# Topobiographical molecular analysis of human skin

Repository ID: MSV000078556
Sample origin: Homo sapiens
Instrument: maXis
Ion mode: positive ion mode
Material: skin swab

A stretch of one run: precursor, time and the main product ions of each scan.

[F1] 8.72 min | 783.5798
peak 115.1119 / 8; peak 117.0899 / 12; peak 173.1517 / 11; peak 174.1562 / 4; peak 231.1938 / 8; peak 233.1722 / 4; peak 311.2182 / 4; peak 371.2411 / 3; peak 780.5903 / 73; peak 781.0941 / 100; peak 781.5934 / 34; peak 783.5699 / 55

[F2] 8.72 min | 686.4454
peak 117.0924 / 10; peak 209.1240 / 10; peak 239.0504 / 13; peak 385.1407 / 11; peak 441.2017 / 14; peak 558.4167 / 10; peak 576.3981 / 10; peak 603.4948 / 12; peak 665.4604 / 14; peak 665.4689 / 16; peak 666.4622 / 13; peak 682.4519 / 12; peak 684.6382 / 12; peak 686.4382 / 100

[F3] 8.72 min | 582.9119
peak 115.1132 / 10; peak 173.1536 / 14; peak 214.1561 / 10; peak 231.1956 / 7; peak 232.2042 / 4; peak 243.1743 / 6; peak 272.1977 / 10; peak 301.2162 / 7; peak 571.4139 / 22; peak 571.9142 / 13; peak 572.4140 / 9; peak 579.9236 / 85; peak 580.4259 / 100; peak 580.9288 / 51

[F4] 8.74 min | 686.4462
peak 195.0791 / 6; peak 215.1500 / 8; peak 221.1373 / 7; peak 231.1555 / 6; peak 282.2427 / 6; peak 323.2141 / 6; peak 384.1463 / 9; peak 441.2123 / 15; peak 442.2206 / 8; peak 665.4681 / 13; peak 666.4619 / 8; peak 683.5095 / 6; peak 684.6462 / 8; peak 686.4392 / 100

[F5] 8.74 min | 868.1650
peak 95.0842 / 11; peak 115.1121 / 16; peak 117.0904 / 13; peak 173.1538 / 34; peak 217.1817 / 11; peak 231.1916 / 16; peak 233.1766 / 22; peak 243.1805 / 16; peak 251.1837 / 16; peak 269.7229 / 17; peak 356.7728 / 22; peak 859.6337 / 15; peak 861.6283 / 12; peak 868.1622 / 100

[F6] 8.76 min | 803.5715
peak 100.1139 / 10; peak 112.0862 / 29; peak 117.0904 / 9; peak 141.1143 / 100; peak 142.0974 / 14; peak 171.0819 / 10; peak 180.1454 / 10; peak 215.1355 / 9; peak 495.2663 / 31; peak 496.2694 / 10; peak 551.3267 / 10; peak 663.4517 / 17; peak 733.5077 / 19; peak 734.4929 / 11

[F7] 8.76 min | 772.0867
peak 115.1116 / 18; peak 117.0916 / 33; peak 173.1535 / 64; peak 175.1319 / 22; peak 231.1967 / 31; peak 270.2208 / 15; peak 272.7019 / 17; peak 289.2326 / 23; peak 290.2404 / 22; peak 291.2169 / 22; peak 298.7412 / 23; peak 356.7852 / 27; peak 365.2989 / 16; peak 772.0811 / 100

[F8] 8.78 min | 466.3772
peak 108.0658 / 6; peak 147.1134 / 7; peak 167.0707 / 7; peak 169.9949 / 7; peak 177.1161 / 6; peak 179.1886 / 6; peak 193.1208 / 6; peak 252.8684 / 6; peak 270.8795 / 6; peak 314.1885 / 7; peak 417.7684 / 6; peak 453.2858 / 8; peak 464.3632 / 6; peak 466.3732 / 100

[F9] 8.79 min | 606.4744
peak 109.0996 / 5; peak 115.0769 / 4; peak 117.0878 / 5; peak 175.1309 / 5; peak 231.1938 / 9; peak 232.1996 / 4; peak 291.2177 / 5; peak 597.9569 / 19; peak 598.4507 / 12; peak 598.9617 / 4; peak 600.4360 / 6; peak 600.9329 / 5; peak 601.4515 / 4; peak 606.4689 / 100

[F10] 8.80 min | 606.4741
peak 115.1123 / 7; peak 116.1136 / 4; peak 117.0914 / 5; peak 173.1528 / 11; peak 231.1944 / 3; peak 233.1742 / 3; peak 298.7405 / 5; peak 299.2392 / 4; peak 597.9556 / 20; peak 598.4560 / 20; peak 598.9554 / 10; peak 599.4601 / 4; peak 600.4367 / 8; peak 606.4690 / 100

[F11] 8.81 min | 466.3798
peak 107.9625 / 8; peak 133.0878 / 9; peak 137.1295 / 9; peak 239.2426 / 11; peak 293.1701 / 6; peak 366.2989 / 8; peak 430.3329 / 11; peak 463.3133 / 9; peak 466.3738 / 100

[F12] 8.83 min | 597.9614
peak 115.1117 / 25; peak 117.0900 / 23; peak 141.1116 / 19; peak 173.1532 / 100; peak 175.1332 / 19; peak 231.1944 / 41; peak 233.1755 / 23; peak 241.2000 / 25; peak 269.7208 / 44; peak 289.2388 / 33; peak 298.7387 / 32; peak 327.7565 / 26; peak 328.2639 / 19; peak 581.3835 / 22

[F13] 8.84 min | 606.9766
peak 115.1116 / 9; peak 117.0906 / 11; peak 173.1531 / 17; peak 175.1318 / 5; peak 231.1955 / 9; peak 233.1759 / 6; peak 269.7192 / 6; peak 327.7628 / 5; peak 597.9559 / 38; peak 598.4575 / 24; peak 598.9580 / 10; peak 600.4327 / 10; peak 600.9329 / 7; peak 606.9709 / 100

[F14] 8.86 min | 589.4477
peak 115.1116 / 28; peak 117.0914 / 20; peak 173.1532 / 100; peak 175.1328 / 34; peak 203.1626 / 11; peak 231.1954 / 18; peak 233.1749 / 36; peak 272.1979 / 11; peak 291.2135 / 23; peak 350.2603 / 10; peak 407.3002 / 26; peak 586.4275 / 18; peak 586.7805 / 9; peak 587.7574 / 10

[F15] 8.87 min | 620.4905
peak 280.2664 / 10; peak 289.2370 / 10; peak 291.2209 / 12; peak 597.9489 / 10; peak 608.9182 / 15; peak 609.4229 / 10; peak 611.9680 / 13; peak 613.3785 / 10; peak 616.9327 / 24; peak 617.4355 / 28; peak 617.9262 / 23; peak 618.4310 / 12; peak 618.9116 / 13; peak 620.4875 / 100

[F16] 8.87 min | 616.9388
peak 107.9686 / 12; peak 117.0892 / 12; peak 173.1542 / 11; peak 283.2555 / 18; peak 327.9385 / 10; peak 499.3975 / 10; peak 608.4183 / 21; peak 609.4274 / 11; peak 611.9250 / 13; peak 611.9768 / 18; peak 612.9180 / 13; peak 613.4340 / 12; peak 614.4681 / 13; peak 616.9336 / 100

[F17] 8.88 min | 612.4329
peak 117.0899 / 4; peak 173.1529 / 11; peak 214.1548 / 7; peak 231.1961 / 5; peak 272.1974 / 6; peak 330.7396 / 4; peak 600.4321 / 12; peak 600.9316 / 9; peak 601.4325 / 7; peak 608.9465 / 100; peak 609.4487 / 89; peak 609.9489 / 67; peak 610.4495 / 19; peak 612.4273 / 40

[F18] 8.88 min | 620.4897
peak 115.1116 / 7; peak 117.0913 / 10; peak 173.1520 / 12; peak 241.2041 / 8; peak 597.9457 / 8; peak 609.9282 / 7; peak 612.4520 / 7; peak 616.9349 / 8; peak 617.4288 / 34; peak 617.9371 / 10; peak 618.4434 / 12; peak 618.5728 / 7; peak 618.9340 / 10; peak 620.4830 / 100

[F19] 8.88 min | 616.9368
peak 115.1110 / 22; peak 173.1515 / 24; peak 214.1537 / 10; peak 233.1804 / 10; peak 255.2291 / 10; peak 350.7857 / 11; peak 366.7898 / 18; peak 381.3549 / 10; peak 608.9219 / 30; peak 610.4247 / 15; peak 612.9120 / 16; peak 613.4358 / 21; peak 613.9269 / 14; peak 616.9338 / 100

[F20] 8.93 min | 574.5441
peak 117.0915 / 9; peak 227.2008 / 26; peak 255.2322 / 30; peak 259.1732 / 10; peak 269.2424 / 11; peak 283.2621 / 100; peak 284.2625 / 21; peak 285.2727 / 10; peak 319.2926 / 8; peak 356.9115 / 8; peak 510.0007 / 9; peak 540.5153 / 10; peak 568.9335 / 9; peak 571.4307 / 10

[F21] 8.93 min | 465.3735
peak 99.0445 / 3; peak 127.1485 / 6; peak 133.0867 / 3; peak 153.1225 / 3; peak 195.1175 / 3; peak 211.1502 / 4; peak 213.1831 / 3; peak 223.2086 / 4; peak 271.2604 / 5; peak 276.1600 / 3; peak 302.0720 / 3; peak 421.3454 / 6; peak 423.3662 / 3; peak 465.3700 / 100

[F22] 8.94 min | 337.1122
peak 274.8796 / 100; peak 335.2897 / 91

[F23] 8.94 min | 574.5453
peak 135.1253 / 12; peak 173.1542 / 9; peak 185.1320 / 9; peak 227.2005 / 18; peak 255.2325 / 21; peak 275.1038 / 11; peak 283.2632 / 100; peak 284.2634 / 24; peak 293.2296 / 9; peak 353.2552 / 9; peak 527.9905 / 11; peak 557.5056 / 21; peak 558.5127 / 17; peak 574.5418 / 19

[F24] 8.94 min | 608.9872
peak 115.1116 / 15; peak 173.1532 / 24; peak 175.1328 / 12; peak 231.1967 / 11; peak 269.7170 / 12; peak 327.7622 / 9; peak 597.9532 / 31; peak 598.4549 / 24; peak 598.9570 / 10; peak 600.4301 / 11; peak 600.9295 / 10; peak 606.4676 / 80; peak 606.9707 / 100; peak 607.4704 / 51

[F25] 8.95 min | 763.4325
peak 115.0735 / 13; peak 117.0904 / 12; peak 229.1075 / 8; peak 239.0875 / 8; peak 255.2314 / 22; peak 263.1960 / 8; peak 283.2668 / 18; peak 371.1127 / 8; peak 514.3541 / 9; peak 643.4792 / 36; peak 644.4805 / 13; peak 761.5280 / 9; peak 761.5912 / 10; peak 763.4230 / 100

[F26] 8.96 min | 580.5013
peak 133.1015 / 34; peak 173.1494 / 34; peak 203.0677 / 38; peak 205.1155 / 34; peak 214.1581 / 62; peak 233.1832 / 34; peak 242.1870 / 42; peak 242.2179 / 55; peak 253.3048 / 34; peak 257.1544 / 38; peak 283.2574 / 36; peak 299.2383 / 34; peak 430.2914 / 36; peak 580.5005 / 100

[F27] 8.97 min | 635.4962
peak 116.1151 / 7; peak 173.1528 / 10; peak 233.1773 / 6; peak 270.2220 / 7; peak 339.2848 / 5; peak 564.4638 / 5; peak 603.5258 / 6; peak 626.9823 / 14; peak 627.4750 / 15; peak 627.9777 / 8; peak 628.4817 / 5; peak 632.5746 / 6; peak 633.4261 / 7; peak 635.4880 / 100

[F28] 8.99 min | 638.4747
peak 115.1114 / 12; peak 117.0886 / 11; peak 173.1530 / 19; peak 231.1937 / 8; peak 269.7217 / 9; peak 339.2874 / 8; peak 626.9778 / 16; peak 627.4757 / 21; peak 627.9706 / 10; peak 630.4540 / 7; peak 635.4888 / 100; peak 635.9911 / 89; peak 636.4899 / 31; peak 638.4673 / 90

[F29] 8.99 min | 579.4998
peak 151.1533 / 7; peak 186.1206 / 8; peak 241.2226 / 8; peak 242.2179 / 9; peak 244.1960 / 7; peak 265.2351 / 7; peak 281.2881 / 8; peak 283.2598 / 13; peak 289.2226 / 14; peak 307.2321 / 7; peak 429.2980 / 8; peak 577.3658 / 12; peak 577.4521 / 13; peak 579.4928 / 100

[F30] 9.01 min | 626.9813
peak 115.1105 / 30; peak 117.0926 / 16; peak 173.1543 / 41; peak 174.1548 / 15; peak 231.1967 / 18; peak 269.7184 / 38; peak 270.2222 / 23; peak 298.7354 / 31; peak 328.2700 / 16; peak 356.7851 / 26; peak 624.8065 / 15; peak 625.1277 / 16; peak 625.4662 / 42; peak 626.9736 / 100

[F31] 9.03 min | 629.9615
peak 115.1121 / 42; peak 173.1525 / 100; peak 175.1318 / 19; peak 231.1948 / 22; peak 233.1736 / 24; peak 243.1752 / 17; peak 289.2372 / 20; peak 298.7379 / 29; peak 301.2164 / 19; peak 347.2761 / 21; peak 626.9719 / 60; peak 627.4762 / 58; peak 627.9777 / 67; peak 629.9525 / 48

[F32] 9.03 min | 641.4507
peak 115.1109 / 4; peak 173.1531 / 6; peak 233.1730 / 3; peak 629.4595 / 6; peak 629.9506 / 6; peak 637.9664 / 71; peak 638.4661 / 100; peak 638.9686 / 39; peak 639.4721 / 15; peak 641.4469 / 21

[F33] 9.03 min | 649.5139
peak 116.1157 / 33; peak 337.1028 / 67; peak 338.1000 / 32; peak 563.4854 / 31; peak 645.6024 / 52; peak 645.9487 / 100; peak 646.4502 / 58; peak 646.5208 / 69; peak 646.6005 / 72; peak 646.9674 / 73; peak 647.0349 / 41; peak 647.4469 / 67; peak 647.5240 / 41; peak 647.5842 / 40

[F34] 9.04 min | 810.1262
peak 101.0969 / 8; peak 115.1111 / 9; peak 173.1502 / 10; peak 174.1571 / 9; peak 202.1394 / 9; peak 273.1879 / 12; peak 314.3822 / 14; peak 386.1687 / 10; peak 485.3425 / 12; peak 648.4669 / 9; peak 801.0145 / 10; peak 806.5851 / 13; peak 808.6248 / 15; peak 810.1167 / 100

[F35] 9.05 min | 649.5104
peak 115.1122 / 11; peak 117.0871 / 11; peak 173.1551 / 16; peak 268.2647 / 10; peak 337.1070 / 10; peak 641.5022 / 19; peak 645.9539 / 13; peak 646.4518 / 23; peak 646.5983 / 9; peak 646.9608 / 33; peak 647.4602 / 22; peak 647.5202 / 10; peak 647.9528 / 9; peak 649.5048 / 100

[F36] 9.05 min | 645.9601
peak 115.0731 / 18; peak 123.1165 / 17; peak 253.2190 / 16; peak 281.2496 / 51; peak 492.3493 / 16; peak 576.4795 / 20; peak 640.9875 / 15; peak 641.9464 / 23; peak 641.9955 / 26; peak 642.4792 / 28; peak 642.9603 / 17; peak 643.4857 / 33; peak 643.5244 / 20; peak 645.9533 / 100

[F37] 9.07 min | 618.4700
peak 115.1115 / 79; peak 117.0900 / 78; peak 159.1358 / 16; peak 173.1543 / 100; peak 175.1342 / 45; peak 203.1613 / 26; peak 231.1977 / 34; peak 233.1747 / 46; peak 289.2367 / 40; peak 291.2207 / 22; peak 349.2659 / 22; peak 407.2978 / 18; peak 465.3358 / 26; peak 616.4423 / 25

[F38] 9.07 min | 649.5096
peak 115.1089 / 10; peak 117.0918 / 10; peak 173.1532 / 9; peak 231.2000 / 8; peak 253.2163 / 9; peak 269.0633 / 6; peak 640.9916 / 9; peak 645.9568 / 53; peak 646.4544 / 24; peak 646.5524 / 11; peak 646.9589 / 23; peak 647.4547 / 11; peak 647.9454 / 7; peak 649.5058 / 100

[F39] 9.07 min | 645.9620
peak 117.0883 / 11; peak 173.1530 / 18; peak 177.1082 / 12; peak 231.1978 / 11; peak 233.1681 / 11; peak 281.2490 / 29; peak 283.2609 / 11; peak 637.9376 / 14; peak 640.9927 / 11; peak 641.5046 / 12; peak 641.9537 / 21; peak 642.4496 / 37; peak 642.9789 / 14; peak 645.9548 / 100

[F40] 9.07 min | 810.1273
peak 115.1136 / 12; peak 117.0861 / 8; peak 173.1544 / 18; peak 231.1896 / 14; peak 269.7192 / 7; peak 329.2181 / 7; peak 336.7751 / 7; peak 598.4577 / 7; peak 640.4485 / 11; peak 640.9489 / 10; peak 643.5283 / 7; peak 768.7005 / 8; peak 789.9517 / 7; peak 810.1182 / 100

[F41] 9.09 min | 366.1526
peak 99.0485 / 100; peak 107.9707 / 96; peak 151.0947 / 88; peak 180.1480 / 83; peak 243.0957 / 92; peak 291.2822 / 79; peak 306.2364 / 88

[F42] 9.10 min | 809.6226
peak 115.1109 / 14; peak 116.1147 / 6; peak 117.0903 / 11; peak 173.1526 / 20; peak 175.1340 / 9; peak 231.1943 / 5; peak 233.1750 / 5; peak 283.2630 / 5; peak 331.2120 / 4; peak 640.9803 / 4; peak 641.4435 / 6; peak 801.1189 / 5; peak 806.6437 / 4; peak 809.6123 / 100

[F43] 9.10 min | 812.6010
peak 115.0768 / 7; peak 115.1118 / 20; peak 117.0916 / 7; peak 173.1544 / 16; peak 174.1565 / 6; peak 231.1956 / 13; peak 359.2213 / 9; peak 387.2790 / 6; peak 801.6165 / 6; peak 808.9832 / 6; peak 809.6133 / 100; peak 810.1147 / 97; peak 810.6140 / 47; peak 812.5923 / 59

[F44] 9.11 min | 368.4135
peak 129.9911 / 43; peak 143.0900 / 26; peak 285.1558 / 32; peak 339.1651 / 28; peak 365.1408 / 18; peak 366.1397 / 100; peak 366.4257 / 26

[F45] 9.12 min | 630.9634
peak 115.1112 / 34; peak 117.0902 / 34; peak 173.1539 / 72; peak 231.1951 / 55; peak 233.1750 / 35; peak 243.1781 / 40; peak 269.7151 / 34; peak 272.1948 / 23; peak 301.2174 / 28; peak 301.7206 / 20; peak 626.9761 / 100; peak 627.4720 / 60; peak 627.9750 / 36; peak 629.4523 / 48

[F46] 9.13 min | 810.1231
peak 115.0725 / 6; peak 115.1111 / 16; peak 116.1120 / 8; peak 117.0905 / 10; peak 173.1534 / 20; peak 174.1537 / 8; peak 175.1335 / 7; peak 231.1957 / 9; peak 233.1705 / 12; peak 283.2601 / 7; peak 371.2471 / 6; peak 801.5939 / 7; peak 808.5183 / 6; peak 810.1154 / 100

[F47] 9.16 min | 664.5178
peak 117.0922 / 7; peak 139.1085 / 7; peak 173.1496 / 10; peak 214.1553 / 7; peak 289.2350 / 8; peak 298.7414 / 7; peak 429.2776 / 8; peak 645.6908 / 7; peak 655.9983 / 22; peak 656.4965 / 8; peak 661.3191 / 8; peak 661.5080 / 11; peak 662.4960 / 13; peak 664.5080 / 100

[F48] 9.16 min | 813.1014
peak 115.1120 / 16; peak 116.1136 / 6; peak 117.0907 / 10; peak 173.1544 / 24; peak 175.1327 / 10; peak 231.1950 / 14; peak 233.1752 / 7; peak 289.2390 / 9; peak 809.6158 / 72; peak 810.1177 / 100; peak 810.6157 / 71; peak 810.9846 / 7; peak 811.1115 / 32; peak 813.0966 / 45

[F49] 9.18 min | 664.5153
peak 108.0905 / 5; peak 115.1106 / 9; peak 173.1555 / 14; peak 233.1720 / 8; peak 601.4225 / 6; peak 655.9908 / 18; peak 656.5002 / 6; peak 657.1886 / 6; peak 658.4732 / 7; peak 661.4460 / 6; peak 661.8418 / 6; peak 662.5414 / 8; peak 662.6944 / 6; peak 664.5099 / 100

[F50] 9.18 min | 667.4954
peak 115.1111 / 11; peak 117.0876 / 13; peak 173.1554 / 24; peak 175.1358 / 7; peak 233.1742 / 10; peak 283.2638 / 8; peak 485.3510 / 9; peak 655.9918 / 9; peak 656.4923 / 8; peak 657.4958 / 9; peak 664.5104 / 100; peak 665.0112 / 86; peak 665.5107 / 39; peak 667.4857 / 94

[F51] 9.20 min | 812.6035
peak 115.1127 / 9; peak 117.0890 / 8; peak 173.1532 / 16; peak 174.1570 / 5; peak 175.1351 / 3; peak 231.1966 / 5; peak 232.2013 / 5; peak 233.1747 / 6; peak 801.5963 / 4; peak 802.1038 / 3; peak 809.6144 / 64; peak 810.1154 / 100; peak 810.6160 / 56; peak 812.5946 / 69

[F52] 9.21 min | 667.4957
peak 115.1116 / 8; peak 117.0922 / 7; peak 173.1536 / 15; peak 231.1961 / 5; peak 233.1763 / 4; peak 269.7184 / 5; peak 298.7385 / 6; peak 655.9948 / 11; peak 656.4966 / 12; peak 656.9998 / 5; peak 664.5104 / 100; peak 665.0117 / 79; peak 665.5132 / 41; peak 667.4913 / 72

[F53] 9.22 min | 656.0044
peak 115.0761 / 11; peak 115.1118 / 24; peak 117.0900 / 15; peak 173.1548 / 23; peak 174.1582 / 14; peak 231.1971 / 30; peak 270.2242 / 13; peak 298.7387 / 24; peak 299.2384 / 18; peak 356.7755 / 15; peak 405.3213 / 13; peak 589.4767 / 12; peak 654.4756 / 11; peak 655.9972 / 100

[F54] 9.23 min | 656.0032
peak 115.1111 / 21; peak 117.0927 / 14; peak 173.1543 / 49; peak 231.1949 / 23; peak 233.1721 / 10; peak 250.2024 / 14; peak 269.7186 / 18; peak 272.1953 / 12; peak 289.2416 / 10; peak 298.7392 / 20; peak 299.2430 / 12; peak 301.2198 / 12; peak 347.2788 / 11; peak 655.9963 / 100

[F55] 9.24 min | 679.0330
peak 117.0915 / 19; peak 173.1517 / 18; peak 255.2345 / 58; peak 269.2422 / 19; peak 283.2632 / 20; peak 284.2681 / 22; peak 337.1072 / 20; peak 365.1333 / 41; peak 674.9677 / 21; peak 675.4754 / 45; peak 676.4478 / 27; peak 676.5097 / 19; peak 677.4540 / 54; peak 679.0280 / 100

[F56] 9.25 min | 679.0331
peak 173.1538 / 28; peak 255.2338 / 52; peak 256.2319 / 16; peak 283.2678 / 23; peak 495.2696 / 12; peak 656.4913 / 12; peak 670.0106 / 12; peak 675.4753 / 36; peak 675.9750 / 18; peak 676.4807 / 27; peak 676.6393 / 16; peak 676.9907 / 19; peak 677.4523 / 21; peak 679.0262 / 100

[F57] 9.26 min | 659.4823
peak 115.1115 / 46; peak 117.0904 / 28; peak 173.1531 / 87; peak 175.1332 / 26; peak 231.1951 / 33; peak 269.7188 / 19; peak 298.7384 / 33; peak 299.2389 / 33; peak 330.2410 / 22; peak 356.7812 / 20; peak 655.9975 / 100; peak 656.4983 / 87; peak 656.9992 / 33; peak 657.4998 / 24

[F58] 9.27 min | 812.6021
peak 115.1105 / 6; peak 117.0922 / 9; peak 173.1541 / 14; peak 231.1924 / 7; peak 233.1754 / 3; peak 289.2376 / 4; peak 809.6154 / 53; peak 810.1177 / 100; peak 810.6185 / 46; peak 812.5940 / 55

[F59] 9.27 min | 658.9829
peak 115.1109 / 41; peak 117.0912 / 22; peak 173.1529 / 69; peak 175.1309 / 20; peak 185.1339 / 17; peak 231.1945 / 35; peak 233.1756 / 18; peak 269.7212 / 24; peak 298.7409 / 32; peak 327.7618 / 19; peak 655.9960 / 100; peak 656.4996 / 98; peak 657.0016 / 42; peak 658.9799 / 31

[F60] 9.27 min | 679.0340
peak 117.0921 / 20; peak 255.2302 / 34; peak 283.2654 / 17; peak 297.2777 / 14; peak 298.2729 / 13; peak 337.1082 / 17; peak 365.1363 / 13; peak 674.9775 / 15; peak 675.4772 / 47; peak 675.9722 / 35; peak 676.4777 / 13; peak 677.4515 / 59; peak 677.5137 / 15; peak 679.0250 / 100

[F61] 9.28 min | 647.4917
peak 117.0912 / 26; peak 173.1529 / 100; peak 175.1344 / 34; peak 231.1969 / 46; peak 233.1738 / 49; peak 291.2097 / 22; peak 297.2832 / 25; peak 334.2657 / 22; peak 347.2818 / 23; peak 402.3368 / 72; peak 644.5794 / 21; peak 644.5992 / 25; peak 644.9473 / 25; peak 647.4892 / 44

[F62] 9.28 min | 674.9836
peak 115.1086 / 28; peak 173.1548 / 23; peak 175.1295 / 30; peak 255.2294 / 31; peak 280.2623 / 26; peak 282.2462 / 24; peak 283.2617 / 38; peak 309.2814 / 28; peak 365.1307 / 31; peak 463.3477 / 27; peak 670.4506 / 25; peak 670.9662 / 100; peak 671.4772 / 72; peak 673.4581 / 30

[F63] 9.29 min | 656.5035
peak 115.1129 / 35; peak 117.0902 / 31; peak 173.1533 / 100; peak 174.1559 / 13; peak 175.1331 / 16; peak 214.1549 / 29; peak 231.1947 / 41; peak 232.1968 / 12; peak 233.1733 / 31; peak 243.1761 / 18; peak 269.7180 / 15; peak 298.7387 / 11; peak 347.2802 / 15; peak 463.3578 / 12

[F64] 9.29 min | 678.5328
peak 117.0892 / 7; peak 173.1517 / 12; peak 239.1060 / 7; peak 255.2306 / 15; peak 280.2744 / 12; peak 495.2663 / 15; peak 663.4551 / 11; peak 674.9747 / 30; peak 675.4739 / 39; peak 675.9780 / 15; peak 676.4751 / 19; peak 676.6423 / 9; peak 676.9824 / 7; peak 678.5295 / 100

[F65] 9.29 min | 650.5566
peak 115.1135 / 14; peak 117.0926 / 14; peak 173.1543 / 23; peak 175.1334 / 16; peak 231.1943 / 13; peak 233.1752 / 14; peak 334.2759 / 13; peak 337.0979 / 12; peak 350.2573 / 11; peak 402.3342 / 20; peak 647.4460 / 10; peak 647.9755 / 11; peak 648.4816 / 10; peak 650.5484 / 100

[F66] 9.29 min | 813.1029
peak 115.1124 / 15; peak 117.0923 / 17; peak 157.1221 / 6; peak 173.1528 / 18; peak 174.1504 / 5; peak 231.1962 / 9; peak 233.1727 / 8; peak 269.7182 / 5; peak 290.2433 / 5; peak 809.6140 / 68; peak 810.1186 / 100; peak 810.6168 / 95; peak 811.1173 / 37; peak 813.0920 / 56

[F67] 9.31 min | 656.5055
peak 115.1123 / 18; peak 117.0912 / 33; peak 173.1537 / 100; peak 174.1545 / 12; peak 175.1328 / 34; peak 185.1333 / 20; peak 214.1550 / 35; peak 231.1959 / 38; peak 233.1749 / 31; peak 243.1776 / 22; peak 269.7191 / 16; peak 289.2364 / 19; peak 291.2166 / 17; peak 298.7397 / 12

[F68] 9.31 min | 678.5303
peak 173.1530 / 20; peak 255.2355 / 13; peak 270.2491 / 9; peak 283.2644 / 13; peak 365.1299 / 11; peak 670.5258 / 9; peak 674.9727 / 49; peak 675.3503 / 9; peak 675.4811 / 39; peak 675.9735 / 17; peak 676.4777 / 23; peak 676.5347 / 11; peak 676.6190 / 9; peak 678.5247 / 100

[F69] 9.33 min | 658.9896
peak 115.1115 / 40; peak 117.0907 / 20; peak 173.1541 / 98; peak 174.1567 / 18; peak 214.1549 / 17; peak 231.1944 / 34; peak 233.1733 / 29; peak 243.1750 / 17; peak 269.7171 / 18; peak 289.2381 / 22; peak 298.7367 / 26; peak 655.9952 / 100; peak 656.4990 / 47; peak 656.9998 / 36

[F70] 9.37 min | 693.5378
peak 115.1111 / 10; peak 117.0908 / 13; peak 173.1545 / 17; peak 269.7287 / 8; peak 270.2253 / 7; peak 427.3105 / 7; peak 467.2497 / 7; peak 678.6295 / 8; peak 685.0103 / 7; peak 690.4573 / 15; peak 690.5046 / 11; peak 690.5822 / 10; peak 691.5192 / 15; peak 693.5277 / 100

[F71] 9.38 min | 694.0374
peak 115.1119 / 9; peak 117.0906 / 6; peak 173.1528 / 14; peak 233.1757 / 6; peak 289.2396 / 5; peak 678.6259 / 6; peak 685.0192 / 13; peak 685.5151 / 14; peak 686.0236 / 6; peak 690.6235 / 5; peak 691.5090 / 15; peak 691.5858 / 5; peak 692.5178 / 8; peak 694.0312 / 100

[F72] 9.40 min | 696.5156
peak 115.1133 / 6; peak 117.0916 / 6; peak 173.1529 / 10; peak 231.1940 / 6; peak 233.1779 / 6; peak 387.2716 / 5; peak 685.0084 / 9; peak 685.5120 / 12; peak 686.0217 / 7; peak 687.4935 / 5; peak 693.5303 / 100; peak 694.0346 / 94; peak 694.5325 / 48; peak 696.5089 / 64

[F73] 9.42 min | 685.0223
peak 115.1122 / 17; peak 117.0898 / 25; peak 173.1540 / 49; peak 231.1954 / 24; peak 255.2261 / 14; peak 269.7188 / 24; peak 272.1966 / 16; peak 298.7417 / 13; peak 327.7623 / 21; peak 356.7857 / 17; peak 359.2563 / 18; peak 682.5486 / 18; peak 683.4854 / 28; peak 685.0170 / 100

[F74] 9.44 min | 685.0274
peak 115.0737 / 12; peak 115.1102 / 21; peak 117.0913 / 18; peak 173.1510 / 41; peak 175.1313 / 16; peak 231.1950 / 15; peak 233.1720 / 16; peak 269.7227 / 16; peak 289.2347 / 13; peak 291.2206 / 11; peak 298.7433 / 12; peak 347.2807 / 14; peak 356.7768 / 17; peak 685.0184 / 100

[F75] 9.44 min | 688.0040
peak 115.1115 / 27; peak 117.0889 / 21; peak 173.1535 / 58; peak 214.1519 / 20; peak 231.1954 / 43; peak 243.1769 / 30; peak 269.7186 / 20; peak 289.2366 / 18; peak 298.7399 / 34; peak 327.7573 / 18; peak 330.2359 / 17; peak 685.0168 / 88; peak 685.5200 / 100; peak 686.0227 / 48

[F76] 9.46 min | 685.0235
peak 115.1129 / 23; peak 117.0906 / 19; peak 173.1531 / 52; peak 174.1564 / 18; peak 175.1383 / 15; peak 231.1969 / 24; peak 233.1724 / 17; peak 269.7173 / 17; peak 270.2206 / 14; peak 289.2364 / 11; peak 298.7438 / 25; peak 301.2206 / 12; peak 327.7641 / 13; peak 685.0156 / 100

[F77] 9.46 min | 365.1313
peak 121.1020 / 4; peak 125.0967 / 4; peak 151.0932 / 4; peak 214.8701 / 5; peak 243.0959 / 4; peak 249.0480 / 4; peak 254.1441 / 4; peak 362.2235 / 4; peak 365.1349 / 100

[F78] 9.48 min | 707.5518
peak 115.1122 / 13; peak 307.2575 / 12; peak 695.9971 / 13; peak 696.4772 / 11; peak 699.5331 / 12; peak 704.0024 / 49; peak 704.4975 / 67; peak 704.6163 / 12; peak 704.9975 / 72; peak 705.4922 / 17; peak 705.5598 / 13; peak 705.6311 / 11; peak 705.9717 / 16; peak 707.5437 / 100

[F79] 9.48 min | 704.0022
peak 173.1523 / 15; peak 219.2097 / 11; peak 270.2480 / 14; peak 281.2473 / 12; peak 309.2831 / 21; peak 365.1328 / 15; peak 695.9934 / 10; peak 699.4763 / 12; peak 699.9954 / 15; peak 700.4920 / 36; peak 700.9982 / 14; peak 701.0309 / 13; peak 701.5494 / 10; peak 703.9965 / 100

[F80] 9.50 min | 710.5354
peak 145.1204 / 14; peak 173.1533 / 21; peak 495.2665 / 17; peak 706.4626 / 23; peak 706.4811 / 17; peak 706.9851 / 24; peak 707.4751 / 18; peak 707.5439 / 100; peak 707.8911 / 13; peak 707.9800 / 23; peak 708.0475 / 72; peak 708.4811 / 16; peak 708.5502 / 28; peak 710.5307 / 39

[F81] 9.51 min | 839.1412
peak 115.1117 / 13; peak 116.1201 / 8; peak 173.1527 / 14; peak 176.1391 / 7; peak 191.0735 / 9; peak 232.2026 / 13; peak 256.2358 / 9; peak 698.9967 / 8; peak 836.5540 / 10; peak 836.6314 / 18; peak 836.9605 / 7; peak 837.2980 / 10; peak 837.5783 / 9; peak 839.1292 / 100

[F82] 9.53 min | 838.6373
peak 115.1121 / 12; peak 117.0899 / 12; peak 173.1548 / 25; peak 175.1309 / 10; peak 231.1927 / 9; peak 357.2836 / 5; peak 451.3322 / 5; peak 654.5212 / 6; peak 830.6237 / 5; peak 831.5679 / 5; peak 835.5670 / 6; peak 836.5779 / 9; peak 836.6264 / 8; peak 838.6328 / 100

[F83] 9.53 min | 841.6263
peak 115.1124 / 11; peak 117.0924 / 9; peak 173.1524 / 18; peak 175.1320 / 10; peak 185.1401 / 7; peak 231.1953 / 10; peak 233.1717 / 13; peak 587.4705 / 15; peak 815.5811 / 8; peak 837.6108 / 8; peak 838.6343 / 64; peak 839.1331 / 100; peak 839.6403 / 38; peak 841.6144 / 34

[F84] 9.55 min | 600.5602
peak 175.1373 / 10; peak 253.2143 / 47; peak 254.2208 / 17; peak 255.2315 / 30; peak 267.2225 / 12; peak 281.2473 / 100; peak 283.2618 / 31; peak 284.2682 / 12; peak 295.2670 / 11; peak 311.2958 / 12; peak 583.5289 / 13; peak 584.5340 / 11; peak 585.5410 / 21; peak 598.4532 / 13

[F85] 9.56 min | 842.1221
peak 117.0911 / 18; peak 173.1545 / 36; peak 231.1958 / 10; peak 232.1969 / 10; peak 445.3220 / 10; peak 587.4755 / 11; peak 588.4726 / 11; peak 615.5098 / 11; peak 838.5640 / 10; peak 838.6355 / 85; peak 839.1383 / 100; peak 839.6347 / 59; peak 840.1363 / 42; peak 842.1160 / 56

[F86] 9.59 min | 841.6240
peak 115.1111 / 13; peak 117.0870 / 8; peak 173.1543 / 16; peak 231.1917 / 17; peak 233.1740 / 14; peak 291.2132 / 7; peak 615.4896 / 6; peak 776.8085 / 8; peak 837.3633 / 6; peak 838.2879 / 12; peak 838.6376 / 91; peak 839.1374 / 100; peak 839.6382 / 72; peak 841.6160 / 58

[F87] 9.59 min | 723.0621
peak 117.0897 / 22; peak 298.7263 / 12; peak 357.2764 / 14; peak 389.2618 / 12; peak 464.3111 / 11; peak 531.3862 / 11; peak 571.5121 / 13; peak 641.5048 / 13; peak 705.5129 / 13; peak 720.5596 / 15; peak 720.6899 / 15; peak 721.3201 / 20; peak 721.5127 / 13; peak 723.0520 / 100

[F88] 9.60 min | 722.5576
peak 108.0886 / 3; peak 115.1119 / 9; peak 117.0901 / 8; peak 119.0824 / 3; peak 129.9868 / 3; peak 158.1250 / 4; peak 173.1530 / 11; peak 654.9591 / 3; peak 714.0375 / 8; peak 714.5482 / 6; peak 719.6006 / 8; peak 720.6007 / 9; peak 720.6451 / 4; peak 722.5527 / 100

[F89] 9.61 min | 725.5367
peak 115.1113 / 16; peak 117.0898 / 29; peak 118.0979 / 7; peak 173.1540 / 13; peak 175.1304 / 10; peak 233.1762 / 8; peak 310.3066 / 7; peak 621.4016 / 7; peak 714.5299 / 13; peak 715.0504 / 9; peak 722.5494 / 100; peak 723.0557 / 73; peak 723.5564 / 61; peak 725.5338 / 72

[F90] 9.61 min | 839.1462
peak 115.0769 / 4; peak 115.1118 / 20; peak 117.0916 / 11; peak 173.1532 / 10; peak 175.1337 / 8; peak 227.1948 / 4; peak 231.1940 / 5; peak 233.1771 / 9; peak 289.2374 / 3; peak 349.2610 / 4; peak 830.6267 / 4; peak 837.2879 / 3; peak 837.6164 / 4; peak 839.1396 / 100

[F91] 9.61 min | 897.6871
peak 115.1126 / 100; peak 117.0914 / 61; peak 133.0845 / 36; peak 135.0953 / 32; peak 173.1546 / 65; peak 174.1609 / 35; peak 175.1333 / 73; peak 177.1374 / 34; peak 231.1952 / 99; peak 233.1798 / 34; peak 425.3201 / 32; peak 445.3211 / 38; peak 488.3128 / 34; peak 889.0834 / 32
